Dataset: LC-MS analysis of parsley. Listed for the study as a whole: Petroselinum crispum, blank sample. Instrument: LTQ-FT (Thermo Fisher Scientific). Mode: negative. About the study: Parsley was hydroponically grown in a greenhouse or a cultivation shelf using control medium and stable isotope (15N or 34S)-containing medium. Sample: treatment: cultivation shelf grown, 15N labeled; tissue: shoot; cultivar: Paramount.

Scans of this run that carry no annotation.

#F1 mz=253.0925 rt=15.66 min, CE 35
208.0274	100

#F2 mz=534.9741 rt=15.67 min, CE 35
191.1192	19
305.1000	4
343.2939	8
344.9975	6
359.1727	8
399.1173	4
400.9860	100
419.0922	2
431.0337	3
437.1543	10
488.9484	2
517.2512	12
519.8572	5

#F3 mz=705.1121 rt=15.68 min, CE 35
259.1800	3
363.0555	19
497.1909	2
512.0974	8
512.9822	100
571.1440	13
661.2341	3

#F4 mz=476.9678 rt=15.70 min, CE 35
190.8589	2
305.1408	100
329.1356	3
341.2191	2
343.0438	59
379.0819	4
457.9571	4
459.1189	4

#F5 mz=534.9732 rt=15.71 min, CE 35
191.1408	24
192.2253	6
193.1300	8
326.0292	4
333.1584	4
343.0552	7
359.0101	15
363.1163	2
392.8996	2
401.0881	100
403.0838	4
419.0168	2
430.9631	3
437.1595	22
470.9642	7
501.4329	3
517.2554	10
518.1790	2

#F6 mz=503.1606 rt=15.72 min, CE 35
160.8714	19
175.1056	6
284.9718	4
297.1143	10
300.9672	10
323.0754	5
326.9728	69
329.0168	28
331.3524	9
341.1935	100
361.2542	7
365.3049	3
367.0898	14
367.9816	10
368.9797	36
371.1185	6
374.7309	5
387.0258	4
396.8190	4
399.0716	11
405.1960	24
439.1913	31
440.7760	4
451.2482	4
459.0573	8
469.2060	4
484.3509	4
485.1176	25

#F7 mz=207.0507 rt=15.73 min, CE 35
100.9154	7
113.0470	4
116.9688	4
132.9809	3
143.0052	3
159.0047	3
160.9423	100
189.0538	3

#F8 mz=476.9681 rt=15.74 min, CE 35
305.0850	100
342.9647	63
381.7022	2
458.0535	2
458.8979	3

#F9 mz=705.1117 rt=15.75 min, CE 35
228.8449	4
230.9187	5
345.0056	9
349.2850	5
363.0687	58
406.9734	5
439.0735	12
510.8870	4
512.2077	4
512.9345	100
528.8290	7
533.2119	3
570.1682	6
570.9333	22
592.9804	3
600.2045	4
600.9691	4
607.0076	10
686.8586	5

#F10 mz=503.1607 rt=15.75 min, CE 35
160.9677	12
178.9655	3
285.0833	3
289.0904	7
323.2991	9
326.9072	70
329.1558	10
341.1571	100
367.3901	9
368.9991	65
370.7447	12
371.3867	5
386.7658	6
399.0110	4
404.9737	13
416.8895	5
431.5242	3
439.0011	12
459.7546	10
466.6634	2
484.9348	3

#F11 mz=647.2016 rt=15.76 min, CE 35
189.1051	2
245.0145	4
265.1131	16
283.1551	6
305.0953	10
379.3325	6
386.1902	2
397.2823	18
415.2990	11
467.2642	3
471.1017	5
495.2369	4
511.2795	5
512.9638	21
514.2828	4
515.3314	3
529.3753	5
555.3768	3
568.3096	3
573.3151	8
587.3998	64
597.3307	7
605.3060	100
606.2017	3
615.3555	52
629.2451	6

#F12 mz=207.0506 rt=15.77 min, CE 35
100.9102	6
112.9984	3
116.9594	3
133.1011	3
159.0038	3
160.9684	100
175.0302	2
188.9597	2

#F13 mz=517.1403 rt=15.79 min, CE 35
175.0764	6
191.1747	13
245.0005	3
275.0121	6
298.7913	7
327.1268	12
343.0508	10
344.9512	18
383.0220	100
400.9649	30
419.2620	6
439.3500	6
475.1736	8
499.3342	36

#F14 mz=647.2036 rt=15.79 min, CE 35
265.1843	18
283.1275	5
304.9802	13
360.8837	2
377.2578	3
379.3050	11
397.1740	17
415.2327	30
435.4312	3
495.3763	2
511.4351	3
512.9313	19
515.1666	6
529.2975	7
555.3947	7
561.4234	3
573.2200	13
587.3860	67
605.3245	100
615.3162	46

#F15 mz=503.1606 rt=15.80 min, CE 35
160.9896	24
190.9404	9
206.8284	3
249.3117	7
289.2426	15
307.1681	8
310.8895	29
321.0124	9
323.1640	5
326.9256	60
329.2166	4
330.8891	30
339.2721	8
341.1743	66
365.2936	5
369.0887	100
386.9243	13
389.2513	3
398.9376	14
399.8274	6
405.1192	24
431.2895	4
439.0322	20
459.1289	34
475.0705	9
483.7034	12
485.0525	14

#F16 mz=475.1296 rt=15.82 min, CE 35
132.8534	37
175.0495	11
178.8816	3
186.0873	3
280.8398	2
296.1071	7
302.9265	16
307.0636	2
340.9822	26
345.2593	8
371.4411	8
385.4643	11
387.2187	5
403.3578	4
413.1659	15
415.1006	6
430.9146	7
432.1442	4
444.0418	16
444.9927	3
457.0121	100

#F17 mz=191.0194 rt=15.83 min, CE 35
85.0088	3
110.8796	100
127.0227	2
128.9267	3
172.9968	31

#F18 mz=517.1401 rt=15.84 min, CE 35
175.1216	16
234.9983	13
288.9701	23
342.3931	11
356.9802	5
369.0519	41
383.0129	100
401.2056	47
499.2559	8

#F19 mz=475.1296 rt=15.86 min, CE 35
132.9317	100
199.0724	15
302.9569	6
324.8647	16
329.2667	29
341.3803	33
347.2001	13
359.0689	14
370.0168	5
371.1068	26
385.0766	23
403.1617	34
405.1068	13
410.7080	13
413.0458	18
429.3268	22
439.0910	29
449.8009	7
457.0539	59

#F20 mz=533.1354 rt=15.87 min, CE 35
191.0534	100
357.0389	7
374.9045	3
397.2937	3
397.9794	8
399.1256	7
404.9702	2
417.0570	4
426.9720	4
429.3462	7
486.5750	4
515.2485	24

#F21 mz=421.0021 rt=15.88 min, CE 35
172.8309	3
191.0351	100
287.0772	15
317.0893	7
403.0536	7

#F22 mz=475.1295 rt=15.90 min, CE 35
132.9947	100
297.3210	15
303.0427	14
312.9923	11
368.9463	10
371.0273	13
403.3280	9
413.1826	16
431.2898	8
432.9780	7
445.1422	10
456.9684	53

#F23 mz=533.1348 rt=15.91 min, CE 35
191.0505	100
307.1512	6
356.9993	15
395.3352	16
399.0598	48
401.1263	23
405.2231	14
468.9167	12
472.8243	64
486.5275	7
515.1052	48

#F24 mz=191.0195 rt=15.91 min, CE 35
85.0020	3
110.9003	100
126.9553	2
128.9286	3
172.9115	30

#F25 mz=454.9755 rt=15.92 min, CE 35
320.9568	100
351.0991	5
383.0900	8

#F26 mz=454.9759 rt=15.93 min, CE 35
321.0256	100
383.0139	2

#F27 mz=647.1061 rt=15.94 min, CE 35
220.9948	2
245.0738	5
246.9697	8
265.1444	18
283.2814	14
305.1380	14
317.0972	3
379.2181	8
397.2974	23
415.2446	47
421.2397	2
471.0390	6
485.3900	3
508.3914	3
511.3629	11
513.0651	16
514.1461	8
515.3865	7
529.2927	15
537.5058	5
555.4232	12
573.1755	15
585.3616	5
586.4124	18
587.2596	92
605.3669	100
615.2273	58
629.2197	15

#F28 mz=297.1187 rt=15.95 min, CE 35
181.1470	3
251.0929	100
253.1559	5

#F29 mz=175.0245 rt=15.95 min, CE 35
59.0003	2
70.8929	9
85.0187	3
100.9770	3
112.9956	6
114.9053	100
130.9565	4

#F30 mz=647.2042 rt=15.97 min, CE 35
244.8780	4
265.0716	9
283.1789	6
305.0334	8
379.2177	2
381.0631	3
397.1864	21
415.2617	25
454.7109	4
470.9955	2
493.3585	3
511.2353	5
513.0064	22
555.2753	15
573.3416	9
586.2108	5
587.3279	73
605.2969	100
615.1613	45
629.3144	8

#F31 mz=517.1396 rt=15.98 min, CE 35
184.9410	10
191.0956	23
307.2772	10
341.1949	19
344.7823	23
380.9691	14
383.0106	100
400.8698	25
473.1158	11
475.4174	55
499.0814	55

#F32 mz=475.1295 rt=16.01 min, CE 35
304.9797	100
343.0139	41

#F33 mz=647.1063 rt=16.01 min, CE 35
203.0830	2
262.9674	2
265.1233	23
283.2383	5
305.0082	14
379.2435	3
397.2171	12
415.2068	30
471.1317	6
485.2673	2
493.1369	3
511.3823	3
512.9723	8
514.4299	4
515.2165	3
529.3322	8
555.4811	3
573.3575	13
582.7989	3
586.2842	20
587.2997	63
597.4431	7
605.3704	100
615.3049	41
629.1617	6

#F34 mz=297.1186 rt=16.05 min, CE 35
251.0792	100

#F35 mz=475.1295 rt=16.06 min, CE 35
305.0560	100
343.0441	48

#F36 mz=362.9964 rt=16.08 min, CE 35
110.9266	5
133.0312	3
172.9894	2
190.9851	100
303.0561	7
345.0012	3

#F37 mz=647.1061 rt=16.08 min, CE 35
245.0114	7
265.1512	17
305.1326	17
317.1947	4
349.3253	2
379.2643	13
381.1650	2
397.3093	13
415.2605	26
511.6830	5
512.8553	11
514.2422	11
529.2708	5
555.2427	4
557.0039	2
568.4179	10
569.3629	2
573.2886	9
586.1504	15
587.3574	87
597.1254	3
605.3459	100
615.2997	59
629.3389	7

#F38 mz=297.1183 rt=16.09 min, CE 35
181.0134	2
237.1022	2
251.1636	100
253.1132	5

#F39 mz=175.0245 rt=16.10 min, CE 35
58.9678	3
70.9458	8
84.9169	4
87.0009	2
100.9604	3
112.9989	8
114.8906	100
126.9385	3
130.9733	4

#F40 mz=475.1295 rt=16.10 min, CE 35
305.0788	100
342.9447	35

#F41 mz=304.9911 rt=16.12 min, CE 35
114.9901	8
132.8784	100

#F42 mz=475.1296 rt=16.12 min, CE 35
133.8515	32
281.9786	9
341.9818	83
348.0901	25
358.8918	16
361.1722	12
372.1239	60
378.1213	19
389.2012	27
395.8332	23
429.9464	29
432.1711	18
432.7843	28
457.8152	100

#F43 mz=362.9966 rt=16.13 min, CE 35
110.9487	4
133.0101	2
190.9991	100
302.9730	11
345.0215	2

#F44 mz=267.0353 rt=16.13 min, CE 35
105.0702	7
131.0351	3
133.0304	44
161.0051	7
166.9763	10
169.1373	4
174.9169	16
179.1853	5
183.0427	8
189.1238	14
192.8225	10
205.1550	17
206.9831	29
210.8887	4
221.1398	100
223.0756	26
237.0012	48
238.9763	5

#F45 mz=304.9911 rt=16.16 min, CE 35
114.9884	7
132.9525	100

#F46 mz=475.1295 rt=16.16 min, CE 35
133.0631	9
292.0830	17
294.8507	21
307.1367	100
342.2415	82
347.1185	42
359.1283	23
368.0616	37
372.2047	30
385.9717	13
395.7768	15
429.8880	24
431.9422	61
457.8419	75

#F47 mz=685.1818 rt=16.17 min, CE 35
303.0536	7
321.1157	6
343.0808	46
344.9922	6
521.2162	22
539.1442	7
581.2638	15
625.2617	11
667.2910	100

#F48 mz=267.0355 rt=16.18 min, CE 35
133.0776	27
142.8829	2
148.8328	11
154.9451	4
174.8466	5
188.9951	5
195.0473	4
206.8111	31
221.1904	100
222.8544	44
223.9196	2
239.2038	26
248.8895	14
251.8524	6

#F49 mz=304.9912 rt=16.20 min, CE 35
114.9113	8
132.9085	100

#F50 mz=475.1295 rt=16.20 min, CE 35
290.9306	28
326.1061	32
341.9123	100
360.1413	9
372.2873	13
378.0578	19
386.0930	22
390.2482	74
413.1614	19
415.3722	42
458.0129	81

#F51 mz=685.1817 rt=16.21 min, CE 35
217.1819	3
302.8893	3
321.1235	9
343.0482	31
345.1581	4
363.1087	2
521.1960	16
539.0853	8
551.0444	4
581.2397	16
625.2109	17
643.2662	3
667.2570	100
